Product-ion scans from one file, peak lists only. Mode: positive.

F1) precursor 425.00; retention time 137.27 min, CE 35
```
334.89[0.359]
339.95[0.233]
362.77[0.258]
363.84[0.248]
367.97[0.555]
381.09[0.344]
381.89[0.771]
383.85[0.311]
398.65[0.280]
399.66[0.611]
401.72[0.401]
407.00[0.383]
410.10[0.239]
424.87[1.000]
```

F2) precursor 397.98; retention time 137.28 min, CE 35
```
278.67[0.325]
310.41[0.414]
322.92[0.425]
340.89[0.538]
353.96[0.371]
356.10[0.554]
369.68[0.256]
371.72[0.526]
373.87[0.689]
374.90[0.388]
379.34[0.445]
380.07[0.542]
383.09[0.567]
397.73[1.000]
```

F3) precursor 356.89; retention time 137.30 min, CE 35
```
267.14[0.173]
268.02[0.293]
269.09[0.243]
284.89[0.551]
285.99[1.000]
286.98[0.531]
311.87[0.146]
313.00[0.214]
315.25[0.148]
330.79[0.130]
332.85[0.158]
338.17[0.280]
339.01[0.127]
357.13[0.305]
```

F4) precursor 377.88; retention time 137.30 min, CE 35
```
301.00[0.175]
305.02[0.204]
305.87[0.237]
322.04[0.349]
332.84[0.668]
333.96[1.000]
334.91[0.258]
336.00[0.186]
351.04[0.171]
351.73[0.253]
353.80[0.315]
359.17[0.271]
360.10[0.183]
377.88[0.337]
```

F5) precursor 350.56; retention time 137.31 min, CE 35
```
276.02[0.281]
288.05[0.209]
289.95[0.277]
305.90[0.706]
306.93[0.328]
308.94[0.502]
321.78[0.424]
322.93[0.307]
324.74[0.308]
326.82[1.000]
332.03[0.488]
340.90[0.222]
344.15[0.202]
350.95[0.203]
```

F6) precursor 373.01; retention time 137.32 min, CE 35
```
146.76[0.150]
260.12[0.237]
316.85[0.164]
328.94[0.325]
330.24[0.221]
347.05[0.256]
349.85[0.196]
354.34[0.375]
355.18[0.468]
356.11[1.000]
357.06[0.191]
362.73[0.296]
363.64[0.149]
372.80[0.663]
```

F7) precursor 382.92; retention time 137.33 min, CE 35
```
310.89[0.317]
323.15[0.207]
337.99[0.304]
338.76[0.321]
339.78[0.333]
341.19[0.228]
354.99[0.273]
356.64[0.291]
357.62[0.281]
359.70[0.199]
363.52[0.214]
365.06[0.482]
370.92[0.198]
382.83[1.000]
```

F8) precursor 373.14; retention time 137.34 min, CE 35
```
259.97[0.331]
298.70[0.210]
313.97[0.229]
328.20[0.242]
328.94[0.399]
331.90[0.434]
347.76[0.224]
348.84[0.193]
349.87[0.578]
354.90[0.692]
357.22[0.331]
362.86[0.302]
363.71[0.328]
372.89[1.000]
```

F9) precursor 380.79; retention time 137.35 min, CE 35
```
262.74[0.363]
291.99[0.322]
307.13[0.341]
323.08[0.435]
323.92[0.625]
336.00[0.549]
336.92[1.000]
338.70[0.955]
352.54[0.614]
354.84[0.472]
356.90[0.497]
361.95[0.706]
363.06[0.588]
380.79[0.911]
```

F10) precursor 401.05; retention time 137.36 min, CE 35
```
326.59[0.207]
327.80[0.195]
328.81[0.190]
329.59[0.151]
356.05[0.208]
356.93[0.233]
357.89[0.147]
358.96[0.173]
360.04[0.215]
374.04[0.151]
377.77[0.256]
383.11[0.306]
391.69[0.196]
400.72[1.000]
```

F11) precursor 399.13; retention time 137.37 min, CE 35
```
322.87[0.397]
324.87[0.258]
329.25[0.250]
338.78[0.212]
343.09[0.252]
354.21[0.212]
354.90[0.479]
356.86[0.285]
358.01[0.490]
373.89[0.303]
374.90[0.296]
375.71[0.281]
380.88[1.000]
384.33[0.242]
```

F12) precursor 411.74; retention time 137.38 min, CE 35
```
320.86[0.132]
338.11[0.131]
349.78[0.203]
367.10[0.259]
367.84[1.000]
368.89[0.381]
369.98[0.376]
385.70[0.781]
387.75[0.401]
393.07[0.268]
393.88[0.176]
396.93[0.133]
402.29[0.204]
411.90[0.354]
```

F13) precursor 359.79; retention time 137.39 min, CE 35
```
270.98[0.516]
286.99[0.554]
287.98[0.472]
288.95[0.892]
299.03[0.635]
299.99[0.424]
314.63[0.740]
315.83[0.715]
316.89[0.491]
317.90[0.544]
330.95[0.517]
335.79[0.688]
341.04[1.000]
359.98[0.877]
```

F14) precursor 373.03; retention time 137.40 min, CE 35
```
258.88[0.404]
302.97[0.290]
328.63[0.616]
329.98[0.317]
331.79[0.318]
344.95[0.294]
346.87[0.481]
347.76[0.262]
349.89[0.430]
354.94[0.683]
356.08[0.901]
362.67[0.902]
367.46[0.440]
372.93[1.000]
```

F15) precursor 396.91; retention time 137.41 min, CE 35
```
278.02[0.307]
311.83[0.098]
321.38[0.298]
322.00[0.552]
339.88[1.000]
351.87[0.134]
352.92[0.327]
353.96[0.117]
355.15[0.169]
373.14[0.165]
378.25[0.165]
379.03[0.161]
386.59[0.107]
396.98[0.300]
```

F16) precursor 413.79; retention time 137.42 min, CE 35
```
301.05[0.249]
326.04[0.192]
341.12[0.196]
353.96[0.175]
356.76[0.174]
357.75[0.270]
369.82[0.353]
370.82[0.453]
372.98[0.298]
390.06[0.222]
390.86[0.501]
395.31[0.300]
395.99[0.734]
413.71[1.000]
```

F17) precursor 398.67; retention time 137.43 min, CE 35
```
310.07[0.283]
323.93[0.269]
338.12[0.461]
341.98[0.272]
353.50[0.291]
354.23[0.282]
354.98[0.554]
356.90[0.655]
373.99[0.275]
374.98[0.383]
380.00[1.000]
380.91[0.306]
383.04[0.502]
398.86[0.740]
```

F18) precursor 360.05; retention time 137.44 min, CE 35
```
244.01[0.237]
286.09[0.197]
300.12[0.200]
302.08[0.286]
303.41[0.222]
315.92[0.586]
318.94[0.374]
333.87[0.425]
336.13[0.291]
336.92[0.476]
342.02[0.493]
350.67[0.237]
358.17[0.227]
360.00[1.000]
```

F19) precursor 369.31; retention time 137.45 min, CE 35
```
281.06[0.207]
324.73[0.385]
325.95[0.263]
327.03[0.321]
327.92[0.300]
340.85[0.185]
342.03[0.189]
342.91[0.304]
343.78[0.255]
344.79[0.177]
345.78[0.663]
351.02[1.000]
353.97[0.250]
359.15[0.192]
```

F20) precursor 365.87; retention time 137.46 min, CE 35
```
245.04[0.271]
275.95[0.314]
278.04[0.424]
289.12[0.333]
306.02[0.306]
321.80[1.000]
323.01[0.402]
324.89[0.276]
337.85[0.346]
339.78[0.509]
341.80[0.291]
342.75[0.392]
347.07[0.550]
347.96[0.850]
```

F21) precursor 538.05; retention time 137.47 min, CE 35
```
221.03[0.021]
222.11[0.021]
281.17[0.304]
282.10[0.284]
283.15[0.120]
298.76[0.468]
299.94[0.387]
300.76[0.149]
415.17[0.030]
416.19[0.085]
417.15[0.039]
519.44[0.117]
520.06[1.000]
520.94[0.416]
```

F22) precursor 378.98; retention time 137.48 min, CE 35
```
291.91[0.255]
306.96[0.271]
318.63[0.324]
322.21[0.917]
323.08[0.604]
333.89[0.312]
334.85[0.879]
335.81[0.382]
337.82[0.265]
350.88[0.253]
352.53[0.458]
355.87[0.369]
360.97[0.421]
378.86[1.000]
```

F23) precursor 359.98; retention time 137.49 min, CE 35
```
286.99[0.402]
289.04[0.345]
290.32[0.308]
301.26[0.344]
316.00[1.000]
316.95[0.485]
319.03[0.486]
333.86[0.566]
334.83[0.370]
336.85[0.568]
341.05[0.326]
341.99[0.410]
349.71[0.362]
360.01[0.790]
```

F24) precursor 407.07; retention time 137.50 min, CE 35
```
316.93[0.490]
317.89[0.526]
332.84[0.224]
334.89[0.239]
335.66[0.211]
347.14[0.168]
350.41[0.173]
362.93[0.446]
363.96[0.222]
365.90[0.198]
383.82[0.223]
388.96[0.409]
397.58[0.231]
406.94[1.000]
```

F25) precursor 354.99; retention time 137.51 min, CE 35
```
266.94[0.237]
268.96[0.069]
282.84[0.052]
284.01[0.046]
284.99[1.000]
310.79[0.194]
326.85[0.056]
328.87[0.071]
331.81[0.082]
336.71[0.109]
338.93[0.050]
344.56[0.096]
352.18[0.045]
354.92[0.196]
```

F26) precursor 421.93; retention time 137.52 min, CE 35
```
331.82[1.000]
332.77[0.315]
347.69[0.194]
348.97[0.234]
349.79[0.346]
361.48[0.196]
363.00[0.281]
377.88[0.308]
380.60[0.438]
395.54[0.170]
398.77[0.229]
403.99[0.406]
412.55[0.355]
421.72[0.504]
```

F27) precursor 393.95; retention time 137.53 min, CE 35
```
305.98[0.305]
321.59[0.562]
335.61[0.363]
336.94[0.752]
349.04[0.489]
349.97[0.553]
350.98[0.478]
352.03[0.411]
352.99[0.298]
367.58[0.345]
370.74[0.330]
375.13[0.379]
375.99[0.591]
393.62[1.000]
```

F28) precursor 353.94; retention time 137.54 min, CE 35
```
282.07[0.416]
283.13[0.382]
309.88[0.772]
310.86[0.451]
311.85[0.456]
312.83[0.442]
327.88[0.471]
328.95[0.427]
329.94[0.505]
330.93[0.294]
335.15[0.512]
335.92[0.638]
347.48[0.286]
353.87[1.000]
```

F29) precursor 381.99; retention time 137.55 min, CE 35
```
291.16[0.261]
310.01[0.174]
321.91[0.251]
324.89[0.268]
337.89[0.306]
340.04[0.304]
340.96[0.208]
356.80[0.253]
357.80[0.173]
358.82[0.219]
363.09[0.175]
364.06[0.309]
372.00[0.170]
381.72[1.000]
```

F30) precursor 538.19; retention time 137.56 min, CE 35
```
221.01[0.026]
281.04[0.296]
282.15[0.310]
283.13[0.154]
298.70[0.454]
299.76[0.410]
300.76[0.229]
415.27[0.038]
416.02[0.058]
417.17[0.065]
519.91[1.000]
521.01[0.585]
```

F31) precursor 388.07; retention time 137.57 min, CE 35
```
313.90[0.202]
314.91[0.176]
316.04[0.190]
329.15[0.161]
343.99[0.323]
346.00[0.177]
346.95[0.410]
361.81[0.196]
364.11[0.205]
364.88[0.371]
369.28[0.182]
370.04[0.457]
378.28[0.206]
387.74[1.000]
```

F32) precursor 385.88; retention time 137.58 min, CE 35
```
297.14[0.145]
311.26[0.111]
313.05[0.123]
325.01[0.152]
329.05[0.114]
341.03[0.148]
342.04[0.232]
344.02[0.161]
359.78[0.124]
361.85[0.155]
367.24[0.328]
368.04[0.186]
375.81[0.156]
385.80[1.000]
```

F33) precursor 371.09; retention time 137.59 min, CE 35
```
296.92[0.132]
301.05[0.174]
326.74[0.276]
327.91[0.236]
328.95[0.175]
329.92[0.203]
342.91[0.140]
345.83[0.129]
347.14[0.257]
347.87[0.423]
352.98[0.462]
355.10[0.531]
361.71[0.138]
370.80[1.000]
```

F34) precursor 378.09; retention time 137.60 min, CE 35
```
289.90[0.200]
304.05[0.242]
322.00[0.632]
332.95[0.553]
333.88[1.000]
334.95[0.414]
337.04[0.341]
349.80[0.267]
351.16[0.281]
351.84[0.256]
352.82[0.242]
354.83[0.391]
360.03[0.478]
377.78[0.772]
```

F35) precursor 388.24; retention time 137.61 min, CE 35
```
315.97[0.181]
327.88[0.162]
328.99[0.153]
330.02[0.137]
343.88[0.509]
344.91[0.271]
346.19[0.197]
346.95[0.339]
362.86[0.135]
363.93[0.164]
364.88[0.558]
369.00[0.124]
369.89[0.618]
387.90[1.000]
```

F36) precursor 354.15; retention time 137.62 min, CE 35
```
264.01[0.368]
279.81[0.358]
283.04[0.256]
309.36[0.295]
309.98[0.964]
310.88[0.595]
312.86[0.786]
325.85[0.418]
326.92[0.475]
327.77[0.502]
328.89[0.480]
330.82[0.617]
335.91[1.000]
344.85[0.369]
```

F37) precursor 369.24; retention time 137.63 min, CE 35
```
294.96[0.098]
298.70[0.180]
323.99[0.106]
324.89[0.364]
327.01[0.287]
327.95[0.264]
340.70[0.174]
342.73[0.282]
344.86[0.110]
345.80[0.378]
350.89[0.573]
359.75[0.097]
363.28[0.207]
368.91[1.000]
```

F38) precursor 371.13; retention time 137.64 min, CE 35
```
296.68[0.212]
301.03[0.202]
301.83[0.232]
310.75[0.169]
311.98[0.170]
326.93[0.694]
328.03[0.271]
329.04[0.354]
329.83[0.486]
344.73[0.485]
347.85[0.710]
353.01[0.850]
355.14[1.000]
365.02[0.176]
```

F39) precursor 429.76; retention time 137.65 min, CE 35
```
318.89[0.530]
341.06[0.700]
342.06[0.225]
358.20[0.388]
358.87[1.000]
359.86[0.441]
385.15[0.161]
385.98[0.182]
386.99[0.107]
388.92[0.163]
406.78[0.174]
410.75[0.109]
411.89[0.176]
429.94[0.179]
```

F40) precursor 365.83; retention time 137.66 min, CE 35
```
276.06[0.230]
307.88[0.254]
320.94[0.412]
321.86[0.687]
322.80[0.256]
324.08[0.283]
339.97[0.244]
340.86[0.334]
341.84[0.229]
343.10[0.222]
347.15[0.491]
348.14[0.284]
360.91[0.278]
365.87[1.000]
```

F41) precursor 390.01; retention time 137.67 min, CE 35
```
300.23[0.217]
317.91[0.186]
318.88[0.195]
330.06[0.242]
345.27[0.237]
345.93[0.498]
347.01[0.356]
348.06[0.207]
361.87[0.216]
363.76[0.479]
366.49[0.606]
371.14[0.250]
372.06[0.577]
389.61[1.000]
```

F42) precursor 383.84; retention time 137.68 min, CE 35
```
293.17[0.188]
311.60[0.170]
312.80[0.148]
327.00[0.165]
339.94[0.465]
340.88[0.146]
342.07[0.368]
357.82[0.151]
358.70[0.166]
359.73[0.402]
365.10[0.228]
365.92[0.267]
374.92[0.162]
383.76[1.000]
```

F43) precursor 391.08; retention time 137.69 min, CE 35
```
318.02[0.359]
318.96[0.420]
331.00[0.254]
331.99[0.277]
345.91[0.293]
346.96[1.000]
347.84[0.665]
349.79[0.762]
364.98[0.480]
366.85[0.240]
367.79[0.416]
372.94[0.857]
380.97[0.377]
385.43[0.239]
```

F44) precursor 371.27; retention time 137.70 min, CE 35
```
310.04[0.108]
312.21[0.101]
327.03[0.208]
328.05[0.146]
329.32[0.115]
329.98[0.148]
342.84[0.190]
344.81[0.166]
345.91[0.132]
347.91[0.331]
353.00[0.347]
355.03[1.000]
362.61[0.112]
365.70[0.108]
```

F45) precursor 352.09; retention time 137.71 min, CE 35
```
247.21[0.139]
282.13[1.000]
307.22[0.229]
307.90[0.939]
308.98[0.171]
310.89[0.250]
323.83[0.247]
325.82[0.458]
326.85[0.208]
328.91[0.532]
333.83[0.588]
346.67[0.186]
348.22[0.213]
351.99[0.606]
```

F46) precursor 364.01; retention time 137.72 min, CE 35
```
291.95[0.132]
306.08[0.142]
306.98[0.160]
318.80[0.392]
319.86[1.000]
320.97[0.168]
321.99[0.131]
335.62[0.189]
336.86[0.181]
337.84[0.203]
340.88[0.170]
345.95[0.291]
355.88[0.134]
363.67[0.588]
```

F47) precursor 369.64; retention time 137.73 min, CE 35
```
298.09[0.322]
298.83[0.476]
310.11[0.400]
324.81[0.901]
326.00[0.579]
326.94[0.637]
328.04[0.771]
340.91[0.379]
342.90[0.461]
343.64[0.322]
344.93[0.399]
345.83[0.648]
350.97[1.000]
369.91[0.581]
```

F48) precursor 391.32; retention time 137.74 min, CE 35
```
148.92[0.423]
300.94[0.417]
318.07[0.405]
318.79[0.483]
319.91[0.418]
346.95[0.938]
347.92[0.885]
349.00[0.568]
349.90[0.697]
362.89[0.450]
364.89[0.474]
367.76[0.956]
372.92[1.000]
382.10[0.421]
```

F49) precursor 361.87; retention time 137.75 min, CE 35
```
289.91[0.330]
317.06[0.692]
317.87[1.000]
318.82[0.452]
320.99[0.303]
333.82[0.225]
335.66[0.532]
337.92[0.273]
338.73[0.380]
343.10[0.295]
344.00[0.337]
351.63[0.230]
352.83[0.286]
361.92[0.277]
```

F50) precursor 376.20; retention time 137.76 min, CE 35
```
288.03[0.163]
301.78[0.202]
311.88[0.187]
330.88[0.208]
331.86[1.000]
332.95[0.500]
333.89[0.248]
334.85[0.430]
335.70[0.165]
347.83[0.267]
349.82[0.251]
350.63[0.225]
352.78[0.346]
357.92[0.415]
```

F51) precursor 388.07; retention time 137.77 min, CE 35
```
311.06[0.254]
315.98[0.296]
317.04[0.307]
327.88[0.310]
329.89[0.282]
342.82[0.248]
343.93[0.851]
344.95[0.249]
346.85[0.390]
362.78[0.342]
364.88[0.660]
369.97[0.750]
378.42[0.344]
387.70[1.000]
```

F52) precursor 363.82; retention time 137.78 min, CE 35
```
306.03[0.151]
318.77[0.722]
319.86[1.000]
320.77[0.178]
322.03[0.263]
335.96[0.181]
336.93[0.228]
337.68[0.222]
339.80[0.389]
345.07[0.438]
345.84[0.160]
354.20[0.215]
357.72[0.166]
363.84[0.447]
```

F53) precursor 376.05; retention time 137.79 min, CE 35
```
302.06[0.248]
311.98[0.248]
316.06[0.317]
330.86[0.398]
331.96[1.000]
332.89[0.408]
334.21[0.311]
334.86[0.388]
347.79[0.309]
349.76[0.314]
350.79[0.349]
352.82[0.636]
357.73[0.454]
375.90[0.634]
```

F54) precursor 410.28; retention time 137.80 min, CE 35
```
292.03[0.361]
319.92[0.442]
320.88[0.628]
335.84[0.539]
337.99[0.449]
338.97[0.385]
365.86[0.673]
366.76[0.738]
368.89[0.415]
383.65[0.446]
384.79[0.402]
386.87[0.489]
392.03[1.000]
400.72[0.457]
```

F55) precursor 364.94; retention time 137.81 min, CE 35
```
276.92[0.254]
292.03[0.262]
306.15[0.419]
319.95[0.524]
320.93[1.000]
321.83[0.359]
336.73[0.280]
338.76[0.347]
339.80[0.352]
340.69[0.299]
341.82[0.393]
346.56[0.538]
355.28[0.339]
364.89[0.935]
```

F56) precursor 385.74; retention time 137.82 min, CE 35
```
325.05[0.177]
325.97[0.201]
327.02[0.184]
340.98[0.499]
342.00[0.449]
343.07[0.290]
343.98[0.195]
359.85[0.220]
361.78[0.303]
362.85[0.162]
367.03[0.878]
368.00[0.242]
373.44[0.162]
385.86[1.000]
```

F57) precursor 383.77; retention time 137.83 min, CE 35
```
292.97[0.465]
323.07[0.357]
339.00[0.767]
339.94[0.507]
341.02[0.240]
342.05[0.526]
357.98[0.480]
359.85[0.924]
360.74[0.304]
365.23[0.702]
366.18[0.260]
374.20[0.247]
377.94[0.250]
383.84[1.000]
```

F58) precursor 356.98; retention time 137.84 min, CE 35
```
267.96[0.326]
268.97[0.266]
284.93[0.527]
285.99[0.855]
286.86[1.000]
296.03[0.222]
312.96[0.436]
314.98[0.194]
315.95[0.195]
331.85[0.199]
332.97[0.255]
333.89[0.223]
339.05[0.255]
356.88[0.764]
```

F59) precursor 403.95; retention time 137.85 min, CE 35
```
329.98[0.247]
330.96[0.243]
359.22[0.277]
359.92[0.385]
360.82[0.295]
361.90[0.319]
377.82[0.289]
378.88[0.224]
379.76[0.262]
380.80[0.198]
385.36[0.335]
386.19[0.408]
394.64[0.212]
403.65[1.000]
```

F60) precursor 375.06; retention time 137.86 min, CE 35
```
304.21[0.228]
330.87[0.901]
332.16[0.437]
333.19[0.234]
333.97[0.472]
334.89[0.388]
346.95[0.385]
348.91[0.386]
349.86[0.344]
351.54[0.933]
357.00[0.775]
360.89[0.184]
368.93[0.229]
374.86[1.000]
```

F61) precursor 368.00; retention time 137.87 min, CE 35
```
279.85[0.218]
294.01[0.213]
297.75[0.246]
323.92[0.554]
325.05[0.199]
325.97[0.245]
341.76[0.224]
342.89[0.319]
343.88[0.246]
344.88[0.458]
345.93[0.184]
349.80[0.734]
362.80[0.301]
367.62[1.000]
```

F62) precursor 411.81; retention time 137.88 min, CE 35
```
349.90[0.186]
352.14[0.203]
367.14[0.407]
367.82[1.000]
368.85[0.517]
370.06[0.459]
385.04[0.166]
385.76[0.802]
386.85[0.210]
387.82[0.406]
392.88[0.253]
393.90[0.188]
399.68[0.156]
411.84[0.574]
```

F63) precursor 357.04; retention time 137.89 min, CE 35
```
268.94[0.168]
284.96[0.292]
285.86[0.292]
286.89[0.855]
312.95[0.457]
314.92[0.151]
330.70[0.231]
331.77[0.160]
333.83[0.196]
338.97[0.314]
347.78[0.152]
351.65[0.206]
353.95[0.168]
356.75[1.000]
```

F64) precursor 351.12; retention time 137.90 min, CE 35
```
275.01[0.326]
306.88[0.761]
307.79[0.492]
308.71[0.217]
309.89[0.331]
311.90[0.227]
322.94[0.340]
324.88[0.542]
325.68[0.259]
327.81[0.614]
332.85[0.505]
340.66[0.266]
341.91[0.235]
350.85[1.000]
```

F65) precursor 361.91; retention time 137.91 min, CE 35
```
288.90[0.177]
289.90[0.230]
302.09[0.186]
316.90[0.372]
317.86[1.000]
318.90[0.281]
320.11[0.223]
333.80[0.199]
335.71[0.416]
336.75[0.189]
338.89[0.186]
343.21[0.535]
344.10[0.249]
361.91[0.437]
```

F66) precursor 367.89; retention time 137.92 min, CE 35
```
279.84[0.245]
297.78[0.336]
323.85[0.530]
324.92[0.245]
325.88[0.495]
326.89[0.222]
341.87[0.251]
342.80[0.282]
343.83[0.338]
344.83[0.428]
349.49[1.000]
359.41[0.207]
364.86[0.291]
367.98[0.891]
```

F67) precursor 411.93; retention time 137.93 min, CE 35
```
350.03[0.121]
367.19[0.204]
367.85[1.000]
368.94[0.613]
370.05[0.209]
385.06[0.196]
385.79[0.718]
386.73[0.221]
387.89[0.242]
394.14[0.169]
397.06[0.125]
402.50[0.229]
403.61[0.140]
411.79[0.391]
```

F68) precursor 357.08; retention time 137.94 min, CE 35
```
269.00[0.378]
286.26[0.433]
286.93[0.744]
296.96[0.159]
312.83[0.499]
313.95[0.180]
315.89[0.300]
316.79[0.167]
330.79[0.260]
331.97[0.169]
333.72[0.343]
339.09[0.378]
347.56[0.253]
356.70[1.000]
```

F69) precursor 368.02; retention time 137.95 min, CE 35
```
279.77[0.161]
293.92[0.204]
304.08[0.151]
308.10[0.162]
323.81[0.547]
324.83[0.231]
326.00[0.292]
326.84[0.170]
344.65[0.394]
349.11[0.196]
349.85[0.483]
358.77[0.310]
362.69[0.440]
367.82[1.000]
```

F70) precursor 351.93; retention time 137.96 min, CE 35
```
277.05[0.138]
282.20[0.481]
307.62[1.000]
308.86[0.218]
309.94[0.295]
310.73[0.177]
324.86[0.195]
325.73[0.347]
326.87[0.139]
328.14[0.145]
328.86[0.235]
333.96[0.285]
343.59[0.226]
351.87[0.489]
```

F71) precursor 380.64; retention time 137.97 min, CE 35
```
289.96[0.488]
305.72[0.391]
308.13[0.517]
310.95[0.358]
323.87[0.477]
335.87[1.000]
336.87[0.644]
338.89[0.619]
339.96[0.359]
351.93[0.544]
354.73[0.418]
356.91[0.626]
362.08[0.828]
380.85[0.860]
```

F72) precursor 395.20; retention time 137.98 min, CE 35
```
318.85[0.387]
322.80[0.205]
338.89[0.208]
351.03[0.557]
351.78[0.283]
352.99[0.304]
366.73[0.354]
367.99[0.242]
368.77[0.213]
369.82[0.207]
371.88[0.194]
377.02[0.268]
389.93[0.191]
394.84[1.000]
```

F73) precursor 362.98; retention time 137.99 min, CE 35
```
290.94[0.169]
305.09[0.154]
317.82[0.380]
318.83[1.000]
319.82[0.510]
321.90[0.119]
325.08[0.124]
335.18[0.201]
336.80[0.318]
337.77[0.147]
339.77[0.294]
345.00[0.290]
354.05[0.174]
362.64[0.766]
```

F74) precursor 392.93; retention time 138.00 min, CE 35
```
148.93[0.989]
149.89[0.480]
274.19[0.419]
279.99[0.606]
302.91[0.389]
318.67[0.725]
335.93[0.461]
348.92[0.805]
349.86[0.421]
366.76[0.434]
369.82[0.377]
374.00[0.412]
375.06[0.521]
392.91[1.000]
```

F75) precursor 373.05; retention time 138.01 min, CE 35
```
259.99[0.267]
328.33[0.254]
329.00[0.486]
331.91[0.257]
346.96[0.252]
349.64[0.371]
355.04[0.509]
356.13[0.287]
357.00[0.304]
362.91[0.285]
363.90[0.230]
367.56[0.247]
371.48[0.251]
372.66[1.000]
```

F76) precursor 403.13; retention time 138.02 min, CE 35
```
331.94[0.377]
335.67[0.314]
343.12[0.388]
345.77[0.322]
347.13[0.333]
357.88[0.399]
358.91[0.829]
359.90[0.640]
361.91[0.761]
374.72[0.358]
379.84[1.000]
384.02[0.380]
384.99[0.943]
393.78[0.451]
```

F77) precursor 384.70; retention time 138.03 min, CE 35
```
312.00[0.255]
324.13[0.312]
326.05[0.238]
340.09[0.384]
341.02[0.364]
342.90[0.454]
355.82[0.252]
360.81[0.275]
361.83[0.199]
365.98[1.000]
366.96[0.289]
374.88[0.229]
378.17[0.198]
384.82[0.731]
```

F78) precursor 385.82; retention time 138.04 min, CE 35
```
314.11[0.215]
324.82[0.160]
326.92[0.176]
340.81[0.344]
341.95[0.294]
342.88[0.160]
344.00[0.331]
359.75[0.317]
360.82[0.171]
361.78[0.220]
367.01[0.527]
368.02[0.482]
374.48[0.153]
385.90[1.000]
```

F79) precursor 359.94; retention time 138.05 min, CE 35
```
285.53[0.255]
287.87[0.321]
288.87[0.451]
315.83[0.777]
317.05[0.334]
318.93[0.337]
331.34[0.283]
332.99[0.264]
333.90[0.391]
336.04[0.313]
336.78[0.431]
341.11[0.416]
342.16[0.774]
359.67[1.000]
```

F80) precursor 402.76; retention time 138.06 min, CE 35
```
327.98[0.314]
330.04[0.448]
342.07[0.511]
343.00[0.283]
345.93[0.282]
357.83[0.597]
358.89[0.406]
360.98[0.632]
361.96[0.329]
378.81[1.000]
379.76[0.460]
384.06[0.940]
384.96[0.531]
402.83[0.666]
```

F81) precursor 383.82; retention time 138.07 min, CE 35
```
293.15[0.274]
311.01[0.255]
323.86[0.216]
327.04[0.241]
339.95[0.352]
341.06[0.312]
341.95[0.322]
355.76[0.284]
357.82[0.367]
359.82[0.539]
365.13[0.477]
366.03[0.341]
374.38[0.459]
383.83[1.000]
```

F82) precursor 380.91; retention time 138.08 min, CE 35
```
262.87[0.305]
291.00[0.357]
323.05[0.342]
324.99[0.430]
336.35[0.563]
337.03[0.378]
337.95[0.318]
339.07[0.327]
352.87[0.387]
355.61[0.383]
357.54[0.413]
362.25[0.472]
362.93[0.558]
380.84[1.000]
```

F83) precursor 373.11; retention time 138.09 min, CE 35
```
259.05[0.263]
260.04[0.464]
313.07[0.324]
316.91[0.256]
328.73[0.727]
329.97[0.319]
331.89[0.270]
344.82[0.258]
346.96[0.282]
349.51[0.778]
354.94[0.759]
357.00[0.287]
362.68[0.497]
372.81[1.000]
```

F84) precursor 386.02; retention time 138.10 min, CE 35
```
310.21[0.134]
328.06[0.119]
329.04[0.133]
341.93[0.366]
342.85[0.178]
343.86[0.133]
344.82[0.159]
360.47[0.140]
362.97[0.196]
367.37[0.120]
368.05[0.298]
376.71[0.120]
378.14[0.115]
385.70[1.000]
```

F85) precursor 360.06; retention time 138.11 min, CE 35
```
286.15[0.278]
287.97[0.188]
301.49[0.175]
312.14[0.169]
316.04[0.639]
316.89[0.286]
318.87[0.375]
331.82[0.281]
334.17[0.186]
336.73[0.594]
341.75[0.542]
348.29[0.179]
349.57[0.211]
359.74[1.000]
```

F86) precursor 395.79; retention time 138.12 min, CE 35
```
278.04[0.385]
319.00[0.555]
321.80[0.487]
339.03[0.399]
339.99[0.255]
350.77[0.501]
351.90[0.586]
352.88[0.358]
354.13[1.000]
367.78[0.267]
371.24[0.448]
371.91[0.302]
377.14[0.506]
395.86[0.539]
```

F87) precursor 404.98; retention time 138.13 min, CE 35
```
314.66[0.403]
330.97[0.267]
332.83[0.224]
344.15[0.297]
360.04[0.271]
360.91[0.380]
361.83[0.261]
363.74[0.342]
378.23[0.275]
380.04[0.261]
381.34[0.285]
386.29[0.520]
387.08[0.363]
404.85[1.000]
```

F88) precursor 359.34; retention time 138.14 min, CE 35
```
270.98[0.447]
285.00[0.348]
288.93[0.312]
298.78[0.621]
302.97[0.269]
314.91[0.599]
315.89[0.680]
317.86[0.742]
330.90[0.299]
333.68[0.367]
335.84[1.000]
340.95[0.891]
350.06[0.323]
353.56[0.398]
```

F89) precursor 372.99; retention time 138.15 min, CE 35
```
258.92[0.102]
300.79[0.134]
308.15[0.094]
313.06[0.101]
328.71[0.318]
330.08[0.110]
346.65[0.131]
347.75[0.092]
349.00[0.087]
349.85[0.188]
355.11[0.311]
356.10[1.000]
362.90[0.207]
372.67[0.520]
```

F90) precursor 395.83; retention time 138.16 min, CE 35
```
277.81[0.482]
319.02[0.471]
321.94[0.722]
323.80[0.335]
338.97[0.439]
339.85[0.401]
350.78[0.322]
352.72[0.544]
354.01[1.000]
369.26[0.313]
371.06[0.315]
377.00[0.738]
377.91[0.352]
395.82[0.581]
```

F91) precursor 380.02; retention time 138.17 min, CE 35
```
267.10[0.370]
289.93[0.486]
291.86[0.496]
307.82[0.519]
323.05[0.934]
335.27[0.484]
335.89[1.000]
337.05[0.648]
351.86[0.487]
353.86[0.441]
356.82[0.413]
361.91[0.765]
371.27[0.457]
380.04[0.707]
```
